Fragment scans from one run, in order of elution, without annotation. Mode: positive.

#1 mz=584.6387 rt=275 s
TALL [above 50% of base peak] at m/z 89.0589; 124.0798; 133.0851; 177.1114.
MEDIUM [10-50%] at m/z 80.0539; 87.0427; 102.0669; 146.0935; 155.0977; 168.1066; 199.1248; 221.1376.
SHORT [below 10%] at m/z 111.0723; 113.0582; 117.0909; 131.0690; 134.0882; 144.0768; 166.0890; 175.0934; 178.1145; 188.1033; 190.1190; 210.1168; 212.1331; 219.1203; 243.1490; 254.1425; 265.1623; 283.1752; 309.1884.

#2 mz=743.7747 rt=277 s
TALL [above 50% of base peak] at m/z 89.0591; 124.0798; 133.0845; 177.1127.
MEDIUM [10-50%] at m/z 80.0540; 87.0423; 102.0665; 131.0689; 134.0878; 146.0921; 155.0964; 166.0924; 168.1069; 188.1032; 190.1170; 199.1249; 210.1132; 212.1344; 221.1387; 243.1524; 265.1635; 266.1652.
SHORT [below 10%] at m/z 90.0632; 115.0733; 117.0943; 123.0792; 174.0736; 191.7872; 219.1223; 232.1280; 249.0438; 281.1607; 292.8395; 309.1905; 353.2253; 734.5438.

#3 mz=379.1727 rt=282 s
TALL [above 50% of base peak] at m/z 379.1750.
MEDIUM [10-50%] at m/z 121.1000; 237.1457; 241.1318; 301.1590; 319.1459.
SHORT [below 10%] at m/z 93.0678; 122.1066; 134.1015; 139.1106; 147.0867; 161.0038; 161.1311; 168.8902; 177.1353; 208.0138; 228.0838; 234.0650; 238.1427; 243.9391; 252.9318; 261.1354; 275.1147; 276.1588; 297.0737; 304.1677; 305.0766; 318.1688; 324.8195; 331.2161; 336.1350; 338.9275; 347.9965; 361.2505; 377.2511.

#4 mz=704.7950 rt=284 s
TALL [above 50% of base peak] at m/z 89.0593; 133.0843; 177.1090.
MEDIUM [10-50%] at m/z 87.0404; 117.0900; 124.0814; 131.0684; 166.0889; 168.1057; 184.0648; 188.1069; 190.1185; 199.1214; 205.0298; 221.1393; 243.1532; 251.8187; 265.1558; 298.1647; 298.6747; 300.1859; 317.7163; 333.1338; 353.2079; 367.9774; 408.6570; 428.2324; 442.0575; 443.1289; 478.7427; 481.2644; 519.2792; 558.6284; 612.5013; 688.2178; 688.7236.

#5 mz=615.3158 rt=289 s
TALL [above 50% of base peak] at m/z 124.0790; 133.0847; 313.1505; 615.3190.
MEDIUM [10-50%] at m/z 80.0524; 87.0401; 89.0575; 107.0733; 146.0938; 155.0958; 168.1066; 177.1132; 202.0639; 202.0820; 210.1206; 219.1314; 243.1526; 314.1573; 489.8127; 491.2238.
SHORT [below 10%] at m/z 102.0682; 199.0974; 279.8095; 300.8414; 303.1701; 317.1360; 323.8618; 324.2082; 325.1543; 326.1773; 375.1957; 476.5460; 490.2334; 521.7849; 594.0347; 613.3345.

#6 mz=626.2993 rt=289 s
TALL [above 50% of base peak] at m/z 623.0323.
MEDIUM [10-50%] at m/z 133.0870; 177.1133; 624.0388.
SHORT [below 10%] at m/z 80.0547; 87.0422; 89.0591; 102.0668; 124.0789; 146.0959; 168.1062; 180.0994; 243.1426; 245.9312; 247.9280; 290.9280; 343.1660; 344.1746; 345.1801; 476.9986; 478.9877; 541.0036; 559.0261; 593.3435; 622.0261.

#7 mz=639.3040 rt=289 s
TALL [above 50% of base peak] at m/z 89.0583; 102.0659; 133.0858; 146.0933; 177.1091; 301.1566; 639.3022.
MEDIUM [10-50%] at m/z 80.0541; 87.0438; 117.0888; 124.0818; 155.1053; 164.1029; 166.0853; 221.1363; 229.1298; 243.1478; 255.1508; 256.1604; 257.1287; 287.1350; 303.1348; 319.2281; 323.1862; 328.1371; 335.1309; 338.7576; 339.1783; 411.1753; 413.1752; 430.1580; 431.1818; 453.6776; 516.2420; 581.0851; 637.2924.

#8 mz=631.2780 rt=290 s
TALL [above 50% of base peak] at m/z 89.0578; 133.0852.
MEDIUM [10-50%] at m/z 80.0534; 102.0668; 111.0749; 117.0798; 124.0768; 131.0699; 146.0927; 155.1007; 166.0907; 169.0790; 177.1108; 178.1191; 190.1207; 199.1235; 210.1147; 223.1443; 236.0597; 287.1698; 301.1561; 329.1172; 342.1019; 347.1314; 348.1252; 349.1501; 365.1468; 480.2312; 487.2448; 506.1696; 508.2067; 516.1868; 551.2997; 615.6710; 628.2584; 631.2869.

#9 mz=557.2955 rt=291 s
TALL [above 50% of base peak] at m/z 557.2935.
MEDIUM [10-50%] at m/z 133.0821; 168.1055.
SHORT [below 10%] at m/z 117.0869; 140.0651; 143.0884; 146.0955; 177.0815; 177.1083; 193.1130; 221.1360; 233.1777; 254.1491; 257.1023; 275.1084; 300.1973; 309.1600; 320.1699; 344.7870; 353.2125; 355.0265; 367.2180; 371.2178; 387.1965; 429.8616; 475.1519; 476.1381; 488.2023; 495.2246; 499.1012; 509.0343; 518.3834; 520.3308; 541.4031; 554.2545; 554.3658.

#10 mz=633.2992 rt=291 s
TALL [above 50% of base peak] at m/z 80.0543; 89.0590; 124.0812; 133.0843; 177.1100.
MEDIUM [10-50%] at m/z 87.0421; 102.0643; 146.0924; 178.0551; 188.0979; 190.1242; 199.1212; 204.0372; 209.1107; 210.0421; 215.0049; 219.1274; 221.1355; 225.0647; 243.1554; 251.1149; 254.0684; 301.1589; 329.1121; 347.1289; 348.1257; 349.1417; 365.1415; 367.1540; 454.2052; 464.2044; 501.8948; 510.2339; 609.3336; 626.8508; 631.2834.

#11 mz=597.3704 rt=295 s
TALL [above 50% of base peak] at m/z 180.1008; 303.1693.
MEDIUM [10-50%] at m/z 181.1035; 304.1713; 305.1842; 595.3490.
SHORT [below 10%] at m/z 89.0586; 102.0679; 124.0759; 133.0849; 177.1110; 306.1868; 470.2657.

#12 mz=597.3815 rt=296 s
TALL [above 50% of base peak] at m/z 180.1016.
MEDIUM [10-50%] at m/z 181.1037; 303.1698; 305.1836.
SHORT [below 10%] at m/z 89.0600; 124.0821; 133.0857; 144.0786; 177.1130; 199.1286; 304.1705; 306.1881; 470.2669; 595.3533.

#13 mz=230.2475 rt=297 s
TALL [above 50% of base peak] at m/z 230.2492.
SHORT [below 10%] at m/z 95.0861; 135.0711; 188.0797; 212.2375; 215.0749.

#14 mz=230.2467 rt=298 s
TALL [above 50% of base peak] at m/z 230.2451.
SHORT [below 10%] at m/z 86.0583; 111.1184; 144.9807; 146.8226; 147.9379; 149.0682; 190.1055; 203.0687; 212.2374.

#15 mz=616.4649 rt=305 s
TALL [above 50% of base peak] at m/z 212.9151; 247.9340; 254.9244; 291.9436; 331.9493; 393.9728; 539.9992; 599.4343; 616.4665.
MEDIUM [10-50%] at m/z 125.9892; 133.0866; 145.0393; 175.1329; 177.1189; 185.9479; 186.9620; 224.9166; 232.9227; 233.1745; 241.9456; 243.9463; 245.9313; 246.9219; 248.9169; 269.9362; 285.9514; 287.9475; 289.9409; 290.0118; 290.9200; 332.9472; 373.9647; 475.9867; 477.9949; 600.4427; 614.3910.

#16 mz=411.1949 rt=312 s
TALL [above 50% of base peak] at m/z 411.1938.
MEDIUM [10-50%] at m/z 77.0363; 123.1184; 210.1602; 270.1725; 325.1304; 351.1715; 375.3024; 389.2184; 409.2224.
SHORT [below 10%] at m/z 114.0478; 149.1153; 164.1046; 181.0275; 191.1715; 212.9138; 277.0231; 278.0690; 291.1615; 294.1528; 320.9753; 326.2490; 339.1566; 349.1333; 350.0402; 352.1848; 387.1477; 409.1766.

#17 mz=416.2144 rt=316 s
TALL [above 50% of base peak] at m/z 119.0838.
MEDIUM [10-50%] at m/z 120.0891; 135.0780.
SHORT [below 10%] at m/z 391.1525.

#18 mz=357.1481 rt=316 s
TALL [above 50% of base peak] at m/z 357.1473.
MEDIUM [10-50%] at m/z 218.1183; 355.2564.
SHORT [below 10%] at m/z 83.0867; 121.1005; 145.0706; 188.1463; 189.1357; 193.1207; 217.1517; 256.1594; 274.2479; 313.1716; 314.2950; 327.2623; 333.1559; 337.2488; 339.2231; 340.1465; 355.1790.

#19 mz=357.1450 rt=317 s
TALL [above 50% of base peak] at m/z 105.0674; 331.1926; 347.0353; 355.2024; 355.2629.
MEDIUM [10-50%] at m/z 123.1132; 126.0889; 137.1217; 147.0809; 263.1993; 305.2831; 332.1981; 333.1899; 333.3214; 341.2368.

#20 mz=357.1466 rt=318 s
TALL [above 50% of base peak] at m/z 357.1500.
MEDIUM [10-50%] at m/z 314.1848; 339.2433.
SHORT [below 10%] at m/z 107.0848; 109.0996; 134.1020; 161.0477; 195.1438; 257.9951; 278.9954; 296.8551; 327.3186; 332.1794; 333.1920; 335.7434; 337.2582; 341.2395; 355.2591.

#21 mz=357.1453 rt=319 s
TALL [above 50% of base peak] at m/z 357.1463.
MEDIUM [10-50%] at m/z 333.1947.
SHORT [below 10%] at m/z 77.0051; 126.9975; 167.1434; 171.0202; 179.1423; 219.2043; 226.8754; 229.0703; 247.7922; 280.1840; 293.1833; 303.2276; 332.1897; 332.3136; 341.2497; 355.2467.

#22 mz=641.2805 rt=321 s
TALL [above 50% of base peak] at m/z 641.2772.
MEDIUM [10-50%] at m/z 133.0831; 177.1138; 188.0998; 259.1724; 519.2650; 521.2574; 580.2798; 581.2515; 639.3018.
SHORT [below 10%] at m/z 102.0675; 124.0618; 124.0815; 171.1152; 191.7682; 193.1102; 193.1290; 199.1512; 200.1476; 236.1245; 257.1842; 279.1704; 281.1754; 305.0886; 331.1870; 339.1929; 343.1319; 344.7167; 415.2495; 419.2038; 461.2081; 474.5744; 521.2303; 559.6274; 582.2626; 628.1635.

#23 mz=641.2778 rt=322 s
TALL [above 50% of base peak] at m/z 641.2803.
MEDIUM [10-50%] at m/z 177.1118; 199.1458; 259.1672; 579.2820; 581.2611; 639.2667; 639.3105.
SHORT [below 10%] at m/z 124.0814; 133.0827; 144.0945; 157.1048; 183.1092; 199.1213; 200.1492; 204.1314; 221.1372; 249.1765; 250.0896; 252.1550; 256.1730; 261.1768; 265.1707; 266.1751; 287.1808; 331.2015; 343.1272; 354.2348; 359.2060; 401.1814; 435.2392; 459.2450; 469.2514; 519.2667; 570.7450; 580.2777.

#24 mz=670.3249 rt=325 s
TALL [above 50% of base peak] at m/z 357.1488.
MEDIUM [10-50%] at m/z 117.0872; 124.0838; 133.0826; 146.0946; 177.1137; 210.1219; 215.1019; 221.1391; 295.7010; 303.1267; 337.1620; 337.2291; 347.6938; 358.1583; 359.1375; 375.1533; 385.2696; 465.6970; 604.7936; 617.3994; 667.4051.
SHORT [below 10%] at m/z 93.0313; 127.1497; 166.0911; 236.9441; 290.2592; 306.1588; 317.1828; 479.2673; 565.6486; 626.8995; 645.0891; 651.3297; 667.4767; 668.3195.

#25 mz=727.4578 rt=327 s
TALL [above 50% of base peak] at m/z 415.2805.
MEDIUM [10-50%] at m/z 87.0423; 339.2481; 341.1935; 416.2855; 433.2892; 605.3116; 725.3308.
SHORT [below 10%] at m/z 82.0346; 89.0588; 184.0761; 220.1010; 242.1531; 277.9667; 297.1732; 311.9384; 343.1289; 371.1593; 376.2124; 417.2867; 434.2532; 469.1186; 507.9402; 540.7350; 545.5995; 569.3588; 654.3522; 665.3118; 685.0504; 703.3007; 705.4069; 709.2897; 721.3239; 724.3766; 724.4346; 727.4675.

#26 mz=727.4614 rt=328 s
TALL [above 50% of base peak] at m/z 415.2812.
MEDIUM [10-50%] at m/z 413.2674; 416.2806; 433.2942; 667.2762; 725.3463.
SHORT [below 10%] at m/z 98.0619; 131.0842; 133.0815; 150.1000; 152.0756; 157.1050; 177.1111; 207.1826; 299.1750; 337.1017; 357.1231; 357.2899; 358.2759; 383.1975; 409.2926; 411.2021; 412.8877; 414.2652; 434.2885; 483.3026; 485.2533; 537.3649; 539.7078; 547.2629; 607.2625; 665.3032; 665.3428; 672.2792; 685.2644; 690.0716.

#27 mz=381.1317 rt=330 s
TALL [above 50% of base peak] at m/z 381.1320.
SHORT [below 10%] at m/z 93.0687; 107.0851; 115.9572; 140.9995; 159.0909; 167.0757; 215.1069; 228.1257; 229.0832; 231.1938; 295.0224; 305.3391; 321.1063; 323.1843; 343.2390; 346.2638; 378.7164; 379.1819; 379.2792.

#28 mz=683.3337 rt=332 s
TALL [above 50% of base peak] at m/z 357.1460; 371.1602.
MEDIUM [10-50%] at m/z 133.0812; 335.1700; 358.1421; 359.1365; 443.2587; 623.3068; 680.4693; 681.3082; 683.3317.
SHORT [below 10%] at m/z 85.0996; 87.0463; 89.0602; 171.1426; 177.1108; 191.1156; 197.0549; 199.1314; 238.1690; 240.1689; 251.0853; 268.2611; 271.1349; 297.1233; 301.2167; 309.1773; 322.9656; 372.1525; 373.1553; 373.1993; 384.2259; 564.8511; 605.0822; 633.3213; 680.3953.

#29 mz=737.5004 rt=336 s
TALL [above 50% of base peak] at m/z 737.5039.
SHORT [below 10%] at m/z 120.0794; 145.1014; 148.0827; 156.9826; 168.1076; 185.1274; 194.9879; 205.0502; 261.1176; 282.1481; 297.1833; 298.1810; 315.1556; 331.2015; 404.2416; 421.1366; 435.2460; 446.2253; 455.1847; 520.2209; 584.5493; 586.2673; 599.3331; 623.8322; 640.3916; 657.3279; 658.3598; 669.6009; 679.2936; 699.0856; 699.3088; 712.3521; 714.3456; 731.4667; 733.5497.

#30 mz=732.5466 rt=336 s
TALL [above 50% of base peak] at m/z 732.5522.
MEDIUM [10-50%] at m/z 87.0405; 89.0584; 117.0898; 123.9556; 124.0765; 131.0712; 133.0814; 145.1010; 161.0981; 175.1271; 177.1050; 231.1451; 274.1980; 293.1780; 370.2434; 383.1680; 385.1026; 401.6814; 410.2454; 432.2206; 477.2731; 487.0152; 489.5838; 493.2802; 527.3237; 550.2814; 580.2075; 653.3140; 656.9269; 665.3624; 665.4313; 683.3850; 717.5223; 729.9841; 730.3176.

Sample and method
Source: Homo sapiens
Acquired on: maXis
Study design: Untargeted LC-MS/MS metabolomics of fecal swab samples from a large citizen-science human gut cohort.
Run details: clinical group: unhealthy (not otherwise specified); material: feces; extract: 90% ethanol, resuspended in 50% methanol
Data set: AmericanGut3K dataset
